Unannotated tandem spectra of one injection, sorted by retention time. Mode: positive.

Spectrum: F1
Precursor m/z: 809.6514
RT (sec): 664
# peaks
(309.2645 0.005) | (310.2688 0.015) | (672.4977 0.005) | (809.6512 1.000)

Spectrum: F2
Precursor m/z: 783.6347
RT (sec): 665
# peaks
(142.9133 0.068) | (164.8907 0.019) | (660.6264 0.120) | (661.6306 0.039) | (662.6325 0.022) |
(677.4808 0.023) | (713.5214 0.017) | (717.4859 0.029) | (718.5042 0.022) | (719.5623 0.022) |
(780.4370 0.022) | (780.6420 0.034) | (781.1902 0.175) | (781.5397 0.019) | (781.6047 0.022) |
(781.6561 0.029) | (781.7484 0.025) | (783.6337 1.000)

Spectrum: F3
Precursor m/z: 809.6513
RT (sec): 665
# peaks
(309.2643 0.010) | (583.2542 0.005) | (809.6516 1.000)

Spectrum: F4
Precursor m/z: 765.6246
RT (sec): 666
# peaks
(142.9121 0.209) | (144.9137 0.012) | (160.9302 0.012) | (226.9317 0.027) | (402.2944 0.027) |
(633.1507 0.026) | (642.6216 0.022) | (643.6216 0.018) | (704.5224 0.051) | (705.5268 0.021) |
(762.5659 0.228) | (763.4766 0.013) | (763.5715 0.152) | (765.6255 1.000)

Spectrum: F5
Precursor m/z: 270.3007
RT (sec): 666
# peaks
(83.0522 0.032) | (100.0804 0.031) | (102.0578 0.036) | (133.9546 0.036) | (184.1826 0.070) |
(186.1988 0.344) | (187.0780 0.032) | (187.2029 0.065) | (226.2344 0.159) | (227.2348 0.049) |
(268.2440 0.028) | (270.3007 1.000)

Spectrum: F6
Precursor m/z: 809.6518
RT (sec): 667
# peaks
(309.2659 0.006) | (310.2712 0.012) | (555.2263 0.005) | (677.5079 0.006) | (806.4914 0.006) |
(807.6446 0.008) | (809.6520 1.000)

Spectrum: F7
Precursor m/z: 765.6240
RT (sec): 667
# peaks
(142.9123 0.106) | (158.9391 0.009) | (160.9297 0.006) | (226.9324 0.012) | (309.3297 0.006) |
(310.2698 0.008) | (402.2952 0.007) | (403.2981 0.007) | (551.5065 0.007) | (633.1492 0.012) |
(642.6205 0.014) | (643.6236 0.009) | (644.6254 0.006) | (704.5231 0.035) | (705.5191 0.011) |
(762.5701 0.149) | (763.5711 0.119) | (765.6251 1.000)

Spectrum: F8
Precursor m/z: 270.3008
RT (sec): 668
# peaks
(83.0509 0.039) | (114.0977 0.043) | (184.1832 0.044) | (186.2012 0.150) | (226.2337 0.254) |
(270.3010 1.000)

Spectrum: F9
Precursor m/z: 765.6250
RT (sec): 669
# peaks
(142.9128 0.079) | (144.9105 0.012) | (158.9401 0.008) | (310.2697 0.007) | (402.2886 0.008) |
(461.3712 0.006) | (633.1473 0.007) | (643.6197 0.009) | (696.5887 0.008) | (704.5245 0.012) |
(706.5370 0.008) | (762.5694 0.102) | (763.5707 0.059) | (765.6254 1.000)

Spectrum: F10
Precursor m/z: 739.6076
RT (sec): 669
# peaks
(378.2901 0.012) | (379.2948 0.008) | (380.3088 0.067) | (381.3129 0.015) | (439.3931 0.011) |
(440.3862 0.010) | (660.6221 0.012) | (661.6445 0.012) | (674.4373 0.011) | (736.6108 0.022) |
(737.5047 0.022) | (737.6198 0.019) | (739.6091 1.000)

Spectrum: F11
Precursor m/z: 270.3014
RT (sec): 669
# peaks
(145.0794 0.028) | (157.0380 0.033) | (186.2010 0.290) | (226.2345 0.239) | (254.2275 0.041) |
(268.2578 0.028) | (270.3012 1.000)

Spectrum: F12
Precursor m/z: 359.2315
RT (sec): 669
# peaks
(90.9410 0.072) | (158.9387 0.094) | (357.1490 0.060) | (357.1961 0.067) | (357.2420 0.044) |
(359.2308 1.000)

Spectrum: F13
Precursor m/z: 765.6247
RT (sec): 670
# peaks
(142.9124 0.060) | (402.2982 0.005) | (704.5224 0.013) | (705.5192 0.005) | (762.5668 0.064) |
(763.5731 0.033) | (765.6254 1.000)

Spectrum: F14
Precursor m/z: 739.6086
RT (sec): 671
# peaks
(284.2504 0.012) | (380.3055 0.044) | (399.3177 0.009) | (439.3784 0.008) | (660.6185 0.020) |
(661.6279 0.012) | (674.4373 0.013) | (736.4844 0.013) | (736.6205 0.039) | (737.3154 0.008) |
(737.5017 0.018) | (737.6183 0.020) | (739.6082 1.000)

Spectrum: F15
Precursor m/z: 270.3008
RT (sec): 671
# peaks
(102.0955 0.044) | (124.0580 0.033) | (172.9925 0.036) | (186.1992 0.206) | (187.0793 0.044) |
(226.2363 0.207) | (270.2997 1.000)

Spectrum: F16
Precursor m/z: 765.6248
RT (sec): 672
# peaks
(142.9123 0.053) | (309.2707 0.006) | (642.6160 0.006) | (704.5194 0.014) | (705.5288 0.006) |
(762.5710 0.035) | (763.5706 0.021) | (765.6253 1.000)

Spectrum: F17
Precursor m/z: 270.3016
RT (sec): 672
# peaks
(83.0511 0.058) | (184.1833 0.075) | (186.1989 0.303) | (187.2067 0.058) | (226.2338 0.439) |
(227.2397 0.042) | (268.2447 0.047) | (270.3019 1.000)

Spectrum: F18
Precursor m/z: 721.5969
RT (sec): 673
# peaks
(142.9127 0.058) | (226.9350 0.012) | (587.5482 0.018) | (641.5561 0.008) | (651.4366 0.010) |
(652.4170 0.009) | (658.4554 0.011) | (685.4357 0.026) | (718.4778 0.017) | (719.4827 0.015) |
(721.5976 1.000)

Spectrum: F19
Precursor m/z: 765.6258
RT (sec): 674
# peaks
(142.9129 0.046) | (226.9352 0.010) | (642.6185 0.006) | (704.5258 0.013) | (762.5668 0.046) |
(763.5707 0.035) | (765.6254 1.000)

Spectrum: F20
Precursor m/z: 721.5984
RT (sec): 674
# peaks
(142.9118 0.033) | (144.9117 0.006) | (310.2708 0.005) | (587.5407 0.020) | (588.5466 0.009) |
(633.1069 0.006) | (651.4227 0.011) | (685.4420 0.018) | (718.4922 0.008) | (719.4745 0.007) |
(719.5719 0.010) | (719.6389 0.007) | (721.5975 1.000)

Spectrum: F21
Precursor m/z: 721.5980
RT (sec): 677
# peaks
(142.9118 0.023) | (587.5454 0.031) | (588.5456 0.011) | (685.4379 0.010) | (718.4830 0.006) |
(721.5977 1.000)

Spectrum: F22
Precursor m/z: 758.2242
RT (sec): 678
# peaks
(149.0197 0.170) | (167.0319 0.198) | (221.0671 0.160) | (225.0247 0.210) | (239.0780 0.419) |
(281.0367 0.344) | (299.0489 1.000) | (300.0494 0.320) | (301.0446 0.154) | (341.0074 0.224) |
(355.0598 0.461) | (356.0607 0.164) | (359.0200 0.616) | (360.0193 0.219) | (415.0280 0.420) |
(416.0305 0.153) | (429.0823 0.371) | (503.1031 0.243)

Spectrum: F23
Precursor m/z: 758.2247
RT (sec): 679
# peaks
(147.0398 0.150) | (149.0191 0.305) | (167.0327 0.250) | (221.0659 0.206) | (225.0249 0.257) |
(239.0780 0.393) | (281.0381 0.364) | (299.0490 1.000) | (300.0496 0.338) | (341.0085 0.218) |
(355.0606 0.376) | (359.0189 0.614) | (360.0196 0.185) | (415.0293 0.386) | (416.0312 0.152) |
(429.0832 0.252) | (430.0843 0.138) | (503.1045 0.231)

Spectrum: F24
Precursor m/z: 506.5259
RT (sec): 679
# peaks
(97.0691 0.042) | (239.2197 0.045) | (256.2477 0.148) | (257.2528 0.038) | (268.2851 0.958) |
(269.2871 0.166) | (506.5272 1.000)

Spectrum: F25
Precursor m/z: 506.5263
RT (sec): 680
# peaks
(239.2199 0.055) | (256.2481 0.154) | (257.2520 0.031) | (268.2851 1.000) | (269.2879 0.179) |
(506.5259 0.998)

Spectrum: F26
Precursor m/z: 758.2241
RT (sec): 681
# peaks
(149.0198 0.263) | (167.0312 0.214) | (221.0667 0.187) | (225.0242 0.234) | (239.0777 0.337) |
(281.0370 0.333) | (299.0485 1.000) | (300.0487 0.284) | (301.0465 0.174) | (341.0087 0.200) |
(355.0599 0.338) | (356.0603 0.144) | (359.0189 0.548) | (360.0186 0.193) | (415.0299 0.308) |
(416.0281 0.163) | (429.0819 0.317) | (503.1043 0.244)

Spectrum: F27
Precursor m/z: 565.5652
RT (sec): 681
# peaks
(158.9400 0.070) | (226.9357 0.073) | (281.2807 0.206) | (282.2657 0.882) | (283.2699 0.359) |
(284.2719 0.048) | (299.2953 0.244) | (300.2949 0.068) | (309.3153 0.216) | (310.2996 1.000) |
(311.3019 0.220) | (312.3050 0.048) | (327.3268 0.207) | (328.3257 0.041) | (565.5589 0.054)

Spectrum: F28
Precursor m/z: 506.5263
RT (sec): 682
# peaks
(83.0511 0.043) | (97.0692 0.056) | (239.2201 0.044) | (256.2482 0.168) | (268.2851 0.932) |
(269.2879 0.195) | (506.5261 1.000)

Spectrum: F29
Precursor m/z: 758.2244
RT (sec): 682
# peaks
(149.0192 0.271) | (167.0318 0.261) | (221.0660 0.190) | (225.0244 0.241) | (239.0781 0.313) |
(281.0367 0.370) | (299.0490 1.000) | (300.0485 0.257) | (341.0078 0.161) | (355.0605 0.308) |
(359.0195 0.523) | (360.0198 0.159) | (415.0302 0.417) | (416.0285 0.126) | (429.0823 0.250) |
(430.0824 0.146) | (503.1037 0.203) | (504.1026 0.116)

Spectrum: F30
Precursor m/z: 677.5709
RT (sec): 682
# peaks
(172.0922 0.006) | (194.9834 0.006) | (674.5447 0.016) | (675.4319 0.006) | (675.5717 0.012) |
(677.5702 1.000)

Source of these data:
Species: Rivulariaceae (cyanobacteria)
Mass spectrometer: maXis
This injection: method: C18 reversed phase LC-MS/MS, maXis Q-TOF, ESI
Title: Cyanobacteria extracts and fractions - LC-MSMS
